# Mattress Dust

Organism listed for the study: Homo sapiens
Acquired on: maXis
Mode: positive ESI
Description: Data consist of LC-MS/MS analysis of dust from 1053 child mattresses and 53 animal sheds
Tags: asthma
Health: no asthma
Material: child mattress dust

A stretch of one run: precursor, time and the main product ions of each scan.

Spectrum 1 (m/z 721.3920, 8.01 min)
- MAJOR: 721.3916
- MINOR: 133.0850

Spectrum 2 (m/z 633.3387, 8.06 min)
- MAJOR: 633.3376
- MINOR: 127.0376 142.0598 155.0670 156.0776 171.0634 186.0836 199.0857 215.0863 243.1186 287.1454

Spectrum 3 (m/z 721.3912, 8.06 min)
- MAJOR: 721.3912
- MINOR: 171.0636

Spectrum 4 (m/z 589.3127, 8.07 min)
- MAJOR: 589.3110
- MINOR: 111.0389 112.0494 127.0385 142.0590 155.0674 171.0606 215.0900 243.1207 259.1174

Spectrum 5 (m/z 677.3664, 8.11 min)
- MAJOR: 677.3641
- MINOR: 171.0635 199.0973 243.1194 331.1620 375.1922

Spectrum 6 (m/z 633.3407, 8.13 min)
- MAJOR: 633.3406
- MINOR: 111.0433 127.0340 142.0642 155.0649 156.0751 171.0641 199.0935 215.0882 271.1501 287.1462

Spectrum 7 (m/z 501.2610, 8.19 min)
- MAJOR: 501.2595
- MINOR: 171.0613 199.0915 379.1553 380.1574 397.1735 415.1825 433.1917 451.2055

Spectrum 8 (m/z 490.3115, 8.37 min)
- MAJOR: 490.3096
- MINOR: 133.0898 177.1115 289.1577 333.1880 487.3573

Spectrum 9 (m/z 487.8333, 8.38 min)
- MAJOR: 133.0844 177.1103 333.1868 377.2168 485.3463

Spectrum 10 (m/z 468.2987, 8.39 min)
- MAJOR: 468.2977
- MINOR: 133.0874 177.1149 289.1642 333.1860 385.1792 465.3006 466.2898

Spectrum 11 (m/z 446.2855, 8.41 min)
- MAJOR: 446.2851
- MINOR: 144.0757 289.1631 333.1903 443.2673 443.3334

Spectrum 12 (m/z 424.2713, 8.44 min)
- MAJOR: 424.2699
- MINOR: 324.3279 385.1747 421.2728
